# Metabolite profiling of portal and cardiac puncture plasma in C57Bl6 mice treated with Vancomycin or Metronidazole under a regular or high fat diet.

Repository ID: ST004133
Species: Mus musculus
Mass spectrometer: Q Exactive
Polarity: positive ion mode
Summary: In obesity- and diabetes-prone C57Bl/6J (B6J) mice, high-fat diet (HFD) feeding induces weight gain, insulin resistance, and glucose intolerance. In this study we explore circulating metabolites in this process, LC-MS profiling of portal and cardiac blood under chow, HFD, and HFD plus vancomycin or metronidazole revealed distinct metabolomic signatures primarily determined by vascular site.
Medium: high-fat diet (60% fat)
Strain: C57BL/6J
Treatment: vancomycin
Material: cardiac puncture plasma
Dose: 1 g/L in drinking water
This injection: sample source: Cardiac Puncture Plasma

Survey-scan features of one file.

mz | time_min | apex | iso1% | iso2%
668.250 | 1.63 | 3.4e5 | 45 | -
251.045 | 1.63 | 3.0e5 | - | -
401.287 | 1.63 | 2.7e5 | - | -
489.208 | 1.63 | 2.7e5 | - | -
345.254 | 1.63 | 2.7e5 | 30 | -
618.416 | 1.63 | 2.6e5 | 51 | -
171.137 | 1.63 | 2.5e5 | - | -
732.483 | 1.63 | 2.3e5 | - | -
395.203 | 1.63 | 1.9e5 | - | -
467.224 | 1.63 | 1.8e5 | - | -
444.329 | 1.63 | 1.8e5 | - | -
502.334 | 1.64 | 2.7e6 | 32 | -
506.236 | 1.64 | 1.5e6 | 28 | 5
279.157 | 1.64 | 9.0e5 | 19 | -
556.271 | 1.64 | 7.3e5 | 30 | -
337.141 | 1.64 | 5.5e5 | 16 | -
299.256 | 1.64 | 5.4e5 | - | -
204.086 | 1.64 | 5.1e5 | - | -
504.351 | 1.64 | 4.8e5 | 41 | -
227.199 | 1.64 | 4.7e5 | - | -
716.452 | 1.64 | 4.7e5 | 40 | -
414.225 | 1.64 | 4.5e5 | 35 | -
279.230 | 1.64 | 4.4e5 | 22 | -
281.245 | 1.64 | 3.7e5 | 22 | -
604.402 | 1.64 | 3.7e5 | 43 | -
156.137 | 1.64 | 1.9e5 | - | -
788.280 | 1.64 | 1.8e5 | - | -
222.096 | 1.64 | 1.8e5 | - | -
437.284 | 1.64 | 1.8e5 | - | -
163.074 | 1.64 | 1.8e6 | 11 | -
690.436 | 1.64 | 1.7e6 | 33 | 9
404.298 | 1.64 | 1.1e6 | 26 | -
762.492 | 1.64 | 9.0e5 | - | -
343.151 | 1.64 | 7.8e5 | 26 | -
704.451 | 1.64 | 5.8e5 | 40 | 12
199.168 | 1.64 | 5.6e5 | - | -
116.052 | 1.64 | 5.3e5 | - | -
445.365 | 1.64 | 4.7e5 | - | -
490.371 | 1.64 | 4.2e5 | 46 | -
360.178 | 1.64 | 3.7e5 | - | -
387.271 | 1.64 | 3.7e5 | - | -
562.356 | 1.64 | 3.6e5 | 37 | -
297.240 | 1.64 | 3.3e5 | - | -
269.098 | 1.64 | 3.2e5 | - | -
289.235 | 1.64 | 3.1e5 | - | -
781.463 | 1.64 | 2.6e5 | - | -
504.278 | 1.64 | 2.3e5 | - | -
702.436 | 1.64 | 2.3e5 | 41 | -
695.391 | 1.64 | 2.1e5 | - | -
387.308 | 1.64 | 1.9e5 | - | -
474.338 | 1.64 | 1.8e5 | - | -
473.344 | 1.64 | 1.7e5 | - | -
504.386 | 1.64 | 1.7e5 | - | -
531.404 | 1.65 | 1.9e6 | 33 | -
341.350 | 1.65 | 1.1e6 | 25 | -
321.164 | 1.65 | 8.2e5 | 15 | 9
416.297 | 1.65 | 5.5e5 | 32 | -
390.282 | 1.65 | 4.8e5 | - | -
402.282 | 1.65 | 4.5e5 | 22 | -
373.256 | 1.65 | 4.1e5 | - | -
688.421 | 1.65 | 3.8e5 | 32 | -
353.136 | 1.65 | 2.2e5 | - | -
164.033 | 1.65 | 4.0e5 | - | -
399.271 | 1.65 | 2.1e5 | - | -
446.236 | 1.65 | 1.8e5 | - | -
676.420 | 1.65 | 7.9e5 | 39 | -
264.052 | 1.65 | 6.5e5 | - | -
442.168 | 1.65 | 4.7e5 | - | -
763.496 | 1.65 | 4.2e5 | - | -
443.309 | 1.65 | 4.1e5 | 26 | -
376.266 | 1.65 | 3.4e5 | - | -
359.240 | 1.65 | 3.3e5 | - | -
330.261 | 1.65 | 2.4e5 | - | -
149.059 | 1.65 | 2.2e5 | - | -
207.173 | 1.65 | 1.9e5 | - | -
521.417 | 1.65 | 1.9e5 | - | -
460.323 | 1.65 | 1.8e5 | - | -
674.405 | 1.65 | 1.8e5 | - | -
297.056 | 1.65 | 1.7e5 | - | -
519.403 | 1.65 | 1.7e5 | - | -
748.477 | 1.66 | 1.2e6 | 48 | 13
662.406 | 1.66 | 9.9e5 | 33 | -
476.355 | 1.66 | 2.6e5 | 37 | -
429.282 | 1.66 | 2.3e5 | - | -
446.307 | 1.66 | 1.1e6 | 31 | -
223.168 | 1.66 | 6.8e5 | 17 | -
184.096 | 1.66 | 5.1e5 | - | -
578.255 | 1.66 | 3.3e5 | 30 | -
495.290 | 1.66 | 1.7e5 | - | -
559.380 | 1.67 | 5.5e5 | 36 | -
221.152 | 1.67 | 5.3e5 | - | -
648.390 | 1.67 | 5.0e5 | 39 | -
590.422 | 1.67 | 4.4e5 | 40 | -
734.462 | 1.67 | 4.4e5 | 46 | -
358.199 | 1.67 | 3.5e5 | 23 | -
604.437 | 1.67 | 3.0e5 | 43 | -
225.183 | 1.67 | 2.5e5 | - | -
455.297 | 1.67 | 2.4e5 | - | -
269.246 | 1.67 | 2.4e5 | - | -
734.270 | 1.67 | 2.2e5 | - | -
251.199 | 1.67 | 2.2e5 | - | -
249.110 | 1.67 | 2.2e5 | - | -
487.323 | 1.67 | 1.9e5 | - | -
476.319 | 1.67 | 1.7e6 | - | -
303.229 | 1.67 | 1.6e6 | 25 | -
490.335 | 1.67 | 1.4e6 | 28 | -
666.613 | 1.67 | 9.1e5 | 52 | -
473.308 | 1.67 | 9.1e5 | - | -
634.374 | 1.67 | 4.1e5 | 35 | -
383.328 | 1.67 | 4.0e5 | - | -
263.126 | 1.67 | 3.2e5 | - | -
581.362 | 1.67 | 2.0e5 | - | -
149.095 | 1.67 | 2.0e5 | - | -
459.292 | 1.68 | 1.1e6 | - | -
223.987 | 1.68 | 7.4e5 | - | -
545.365 | 1.68 | 5.7e5 | - | -
385.343 | 1.68 | 3.4e5 | 25 | -
460.267 | 1.68 | 3.2e5 | - | -
243.209 | 1.68 | 3.2e5 | - | -
165.090 | 1.68 | 2.9e5 | - | -
147.116 | 1.68 | 2.9e5 | - | -
250.036 | 1.68 | 2.1e5 | - | -
502.262 | 1.68 | 2.1e5 | - | -
541.370 | 1.68 | 2.1e5 | 45 | -
301.214 | 1.68 | 1.8e5 | - | -
305.245 | 1.68 | 1.7e5 | - | -
562.391 | 1.68 | 2.0e6 | 37 | 10
502.241 | 1.68 | 8.2e5 | 34 | -
161.131 | 1.68 | 4.0e5 | - | -
135.116 | 1.68 | 3.7e5 | - | -
175.147 | 1.68 | 3.2e5 | - | -
441.281 | 1.68 | 3.1e5 | - | -
285.092 | 1.68 | 3.0e5 | - | -
527.355 | 1.68 | 2.8e5 | - | -
121.100 | 1.68 | 2.4e5 | - | -
92.335 | 1.68 | 1.9e5 | - | -
446.250 | 1.68 | 1.8e5 | - | -
219.209 | 1.68 | 1.7e5 | - | -
576.406 | 1.69 | 2.8e6 | 30 | 8
477.322 | 1.69 | 4.8e5 | - | -
614.239 | 1.69 | 2.7e5 | 37 | -
354.261 | 1.69 | 2.4e5 | - | -
639.402 | 1.69 | 2.2e5 | - | -
662.478 | 1.69 | 1.8e5 | - | -
553.332 | 1.69 | 3.1e6 | 30 | 6
467.259 | 1.69 | 1.1e6 | 27 | -
720.446 | 1.69 | 3.7e5 | 46 | -
413.214 | 1.69 | 3.0e5 | - | -
634.447 | 1.70 | 1.5e6 | 34 | 8
706.431 | 1.70 | 2.6e5 | - | -
391.282 | 1.70 | 1.5e6 | 32 | -
373.271 | 1.70 | 7.7e5 | 27 | -
539.316 | 1.70 | 6.1e5 | 31 | -
432.265 | 1.70 | 5.0e5 | - | -
144.981 | 1.70 | 4.6e5 | - | -
396.238 | 1.70 | 2.6e5 | - | -
606.344 | 1.70 | 2.2e5 | - | -
355.261 | 1.70 | 2.0e5 | - | -
567.346 | 1.70 | 1.9e5 | - | -
500.327 | 1.71 | 3.3e5 | - | -
489.322 | 1.71 | 3.3e5 | - | -
334.220 | 1.71 | 1.1e6 | 16 | -
313.319 | 1.71 | 6.8e5 | 17 | -
546.360 | 1.71 | 3.3e5 | - | -
453.243 | 1.71 | 2.7e5 | - | -
274.199 | 1.71 | 4.4e5 | - | -
463.202 | 1.71 | 2.2e5 | - | -
611.498 | 1.71 | 2.1e5 | - | -
271.204 | 1.71 | 2.0e5 | - | -
353.245 | 1.72 | 3.1e6 | 24 | -
448.288 | 1.72 | 3.1e6 | 23 | -
431.261 | 1.72 | 2.7e6 | - | -
517.334 | 1.72 | 1.7e6 | - | -
488.319 | 1.72 | 1.4e6 | - | -
499.323 | 1.72 | 1.3e6 | - | -
317.193 | 1.72 | 1.2e6 | 21 | -
646.535 | 1.72 | 9.3e5 | 51 | -
413.250 | 1.72 | 7.3e5 | 31 | -
345.224 | 1.72 | 4.6e5 | - | -
362.251 | 1.72 | 3.8e5 | - | -
620.359 | 1.72 | 3.8e5 | - | -
418.276 | 1.72 | 3.8e5 | - | -
325.250 | 1.72 | 2.6e5 | - | -
335.234 | 1.72 | 2.6e5 | - | -
432.292 | 1.72 | 2.3e5 | - | -
253.193 | 1.72 | 1.9e5 | - | -
180.101 | 1.72 | 1.9e5 | - | -
415.238 | 1.72 | 1.7e5 | - | -
458.271 | 1.72 | 8.3e5 | - | -
448.324 | 1.72 | 7.3e5 | 23 | -
439.227 | 1.72 | 5.9e5 | 25 | -
449.146 | 1.72 | 5.7e5 | 24 | -
620.431 | 1.72 | 3.9e5 | 37 | -
320.204 | 1.72 | 2.7e5 | - | -
611.371 | 1.72 | 2.7e5 | - | -
678.399 | 1.72 | 2.0e5 | - | -
478.202 | 1.72 | 1.8e5 | - | -
606.417 | 1.73 | 2.5e6 | 36 | 9
277.126 | 1.73 | 1.3e6 | 19 | -
399.235 | 1.73 | 1.3e6 | 26 | -
285.288 | 1.73 | 1.3e6 | 25 | -
474.303 | 1.73 | 1.2e6 | 34 | -
511.285 | 1.73 | 1.2e6 | 32 | -
431.297 | 1.73 | 1.1e6 | - | -
462.199 | 1.73 | 7.9e5 | - | -
671.266 | 1.73 | 5.0e5 | 44 | -
522.235 | 1.73 | 5.0e5 | 31 | -
348.235 | 1.73 | 3.7e5 | - | -
294.152 | 1.73 | 3.6e5 | - | -
157.049 | 1.73 | 3.0e5 | - | -
451.227 | 1.73 | 2.6e5 | - | -
541.274 | 1.73 | 2.6e5 | - | -
394.223 | 1.73 | 2.3e5 | - | -
115.832 | 1.73 | 2.3e5 | - | -
692.415 | 1.73 | 2.0e5 | - | -
306.189 | 1.73 | 7.8e5 | - | -
518.332 | 1.73 | 5.6e5 | - | -
331.245 | 1.73 | 5.3e5 | - | -
430.240 | 1.73 | 4.3e5 | - | -
203.090 | 1.73 | 4.3e5 | - | -
388.266 | 1.73 | 2.3e5 | - | -
651.642 | 1.73 | 2.2e5 | - | -
269.209 | 1.73 | 2.2e5 | - | -
289.162 | 1.73 | 2.2e5 | - | -
303.178 | 1.73 | 2.0e5 | - | -
465.243 | 1.74 | 6.2e5 | 31 | -
388.157 | 1.74 | 4.5e5 | - | -
399.271 | 1.74 | 3.5e5 | - | -
630.613 | 1.74 | 3.2e5 | - | -
345.261 | 1.74 | 2.0e5 | - | -
471.292 | 1.74 | 3.0e6 | 28 | -
385.219 | 1.74 | 8.0e5 | 21 | -
329.147 | 1.74 | 6.3e5 | - | -
571.380 | 1.74 | 3.8e5 | - | -
371.204 | 1.74 | 3.8e5 | - | -
592.401 | 1.74 | 3.6e5 | - | -
272.184 | 1.74 | 2.6e5 | - | -
655.270 | 1.74 | 2.5e5 | - | -
687.295 | 1.74 | 1.9e5 | - | -
147.064 | 1.74 | 1.7e5 | - | -
389.214 | 1.75 | 3.2e6 | 17 | -
406.241 | 1.75 | 3.1e6 | 19 | -
256.189 | 1.75 | 1.9e6 | - | -
360.235 | 1.75 | 1.3e6 | - | -
317.230 | 1.75 | 1.1e6 | 23 | -
648.624 | 1.75 | 9.8e5 | 52 | -
403.266 | 1.75 | 8.1e5 | - | -
385.256 | 1.75 | 6.8e5 | 23 | -
313.235 | 1.75 | 5.1e5 | - | -
398.191 | 1.75 | 5.0e5 | - | -
246.168 | 1.75 | 4.9e5 | - | -
437.211 | 1.75 | 4.8e5 | - | -
650.639 | 1.75 | 4.2e5 | - | -
425.212 | 1.75 | 4.2e5 | - | -
411.196 | 1.75 | 2.8e5 | - | -
636.623 | 1.75 | 2.6e5 | - | -
397.218 | 1.75 | 2.6e5 | - | -
421.296 | 1.75 | 2.6e5 | - | -
657.250 | 1.75 | 2.5e5 | - | -
98.984 | 1.75 | 2.2e5 | - | -
422.262 | 1.75 | 1.7e5 | - | -
267.170 | 1.75 | 2.6e6 | 14 | -
497.269 | 1.75 | 2.0e6 | 27 | -
622.608 | 1.75 | 1.0e6 | 45 | -
299.219 | 1.75 | 8.3e5 | - | -
375.199 | 1.75 | 6.0e5 | - | -
129.090 | 1.75 | 3.6e5 | - | -
238.178 | 1.75 | 3.4e5 | - | -
604.598 | 1.75 | 3.2e5 | 52 | -
390.245 | 1.75 | 2.2e5 | - | -
646.608 | 1.75 | 2.1e5 | - | -
560.229 | 1.75 | 2.0e5 | - | -
455.260 | 1.75 | 1.9e5 | - | -
389.251 | 1.75 | 5.6e5 | - | -
279.111 | 1.75 | 5.0e5 | - | -
620.592 | 1.75 | 4.9e5 | 49 | -
211.108 | 1.75 | 3.9e5 | - | -
174.148 | 1.75 | 3.8e5 | - | -
411.234 | 1.75 | 3.2e5 | - | -
287.220 | 1.75 | 3.2e5 | - | -
265.102 | 1.75 | 3.1e5 | - | -
273.215 | 1.75 | 3.1e5 | - | -
385.292 | 1.75 | 2.7e5 | - | -
217.142 | 1.75 | 2.3e5 | - | -
454.170 | 1.75 | 2.1e5 | - | -
288.215 | 1.75 | 2.1e5 | - | -
658.253 | 1.75 | 2.0e5 | - | -
103.800 | 1.75 | 2.0e5 | - | -
209.152 | 1.75 | 1.8e5 | - | -
123.116 | 1.75 | 1.7e5 | - | -
608.593 | 1.75 | 1.7e5 | - | -
461.271 | 1.76 | 2.3e6 | - | -
392.225 | 1.76 | 1.3e6 | 25 | -
156.137 | 1.76 | 9.1e5 | - | -
420.293 | 1.76 | 8.5e5 | - | -
199.132 | 1.76 | 3.2e5 | - | -
302.230 | 1.76 | 3.0e5 | - | -
339.214 | 1.76 | 2.3e5 | - | -
543.349 | 1.76 | 2.2e5 | - | -
418.240 | 1.76 | 2.9e6 | 24 | -
389.286 | 1.76 | 1.6e6 | 23 | -
578.386 | 1.76 | 1.2e6 | 34 | -
406.277 | 1.76 | 1.1e6 | 25 | -
218.137 | 1.76 | 8.6e5 | - | -
346.219 | 1.76 | 7.3e5 | - | -
375.235 | 1.76 | 5.5e5 | - | -
347.204 | 1.76 | 4.5e5 | - | -
361.183 | 1.76 | 4.5e5 | - | -
309.204 | 1.76 | 3.6e5 | - | -
425.249 | 1.76 | 3.5e5 | - | -
195.137 | 1.76 | 3.2e5 | - | -
423.196 | 1.76 | 2.6e5 | - | -
564.369 | 1.76 | 2.4e5 | - | -
403.302 | 1.76 | 2.4e5 | - | -
401.338 | 1.76 | 2.4e5 | - | -
353.229 | 1.76 | 1.9e5 | - | -
102.091 | 1.76 | 1.8e5 | - | -
432.189 | 1.77 | 2.2e6 | 28 | -
447.256 | 1.77 | 2.0e6 | 27 | -
371.276 | 1.77 | 1.4e6 | 23 | -
483.253 | 1.77 | 1.2e6 | - | -
371.240 | 1.77 | 1.0e6 | 23 | -
273.204 | 1.77 | 8.4e5 | 28 | -
392.261 | 1.77 | 7.3e5 | - | -
378.209 | 1.77 | 6.8e5 | - | -
325.197 | 1.77 | 4.5e5 | - | -
181.121 | 1.77 | 2.7e5 | - | -
496.241 | 1.77 | 1.8e5 | - | -
404.224 | 1.77 | 2.7e6 | 20 | -
375.271 | 1.77 | 1.8e6 | 27 | -
276.215 | 1.77 | 1.3e6 | - | -
364.230 | 1.77 | 8.7e5 | - | -
327.214 | 1.77 | 8.2e5 | 21 | -
357.224 | 1.77 | 6.9e5 | - | -
203.127 | 1.77 | 4.0e5 | - | -
306.225 | 1.77 | 3.9e5 | - | -
253.178 | 1.77 | 3.5e5 | - | -
242.174 | 1.77 | 3.5e5 | - | -
255.194 | 1.77 | 3.2e5 | - | -
178.085 | 1.77 | 3.2e5 | - | -
409.180 | 1.77 | 2.9e5 | - | -
152.106 | 1.77 | 2.7e5 | - | -
157.121 | 1.77 | 2.3e5 | - | -
373.219 | 1.77 | 2.0e5 | - | -
170.117 | 1.77 | 1.7e5 | - | -
357.261 | 1.78 | 1.7e6 | 20 | -
228.158 | 1.78 | 8.0e5 | - | -
594.578 | 1.78 | 3.6e5 | - | -
631.234 | 1.78 | 3.6e5 | - | -
490.298 | 1.78 | 2.6e5 | - | -
210.111 | 1.78 | 2.4e5 | - | -
265.178 | 1.78 | 2.1e5 | - | -
419.178 | 1.78 | 1.9e5 | - | -
417.282 | 1.78 | 1.0e6 | - | -
390.208 | 1.78 | 8.4e5 | 25 | -
333.188 | 1.78 | 4.3e5 | - | -
304.173 | 1.78 | 4.0e5 | - | -
318.189 | 1.78 | 3.8e5 | - | -
210.147 | 1.78 | 3.6e5 | - | -
642.258 | 1.78 | 3.0e5 | - | -
124.111 | 1.78 | 2.5e5 | - | -
657.285 | 1.78 | 2.4e5 | - | -
241.178 | 1.79 | 2.5e6 | 16 | -
415.229 | 1.79 | 2.0e6 | 23 | -
313.198 | 1.79 | 1.8e6 | - | -
469.238 | 1.79 | 1.2e6 | 37 | -
350.214 | 1.79 | 1.0e6 | 29 | -
341.230 | 1.79 | 6.1e5 | - | -
311.182 | 1.79 | 5.3e5 | - | -
378.246 | 1.79 | 4.8e5 | - | -
207.137 | 1.79 | 4.2e5 | - | -
83.085 | 1.79 | 3.5e5 | - | -
315.131 | 1.79 | 3.4e5 | - | -
347.157 | 1.79 | 3.2e5 | - | -
666.633 | 1.79 | 2.6e5 | - | -
625.260 | 1.79 | 2.5e5 | - | -
263.162 | 1.79 | 2.5e5 | - | -
268.152 | 1.79 | 2.3e5 | - | -
219.136 | 1.79 | 2.2e5 | - | -
566.546 | 1.79 | 2.1e5 | - | -
298.199 | 1.79 | 2.0e5 | - | -
279.193 | 1.79 | 2.0e5 | - | -
277.141 | 1.79 | 1.8e5 | - | -
316.209 | 1.79 | 1.7e5 | - | -
125.095 | 1.79 | 2.8e6 | 11 | -
239.162 | 1.79 | 1.6e6 | 18 | -
387.199 | 1.79 | 1.1e6 | - | -
538.517 | 1.79 | 9.8e5 | 40 | -
455.222 | 1.79 | 7.8e5 | 25 | -
295.188 | 1.79 | 5.9e5 | - | -
221.116 | 1.79 | 5.5e5 | - | -
332.204 | 1.79 | 5.5e5 | - | -
508.205 | 1.79 | 3.9e5 | - | -
473.271 | 1.79 | 3.9e5 | - | -
143.106 | 1.79 | 3.6e5 | - | -
115.075 | 1.79 | 3.6e5 | - | -
307.188 | 1.79 | 3.1e5 | - | -
277.218 | 1.79 | 2.8e5 | - | -
364.194 | 1.79 | 2.8e5 | - | -
344.226 | 1.79 | 2.6e5 | - | -
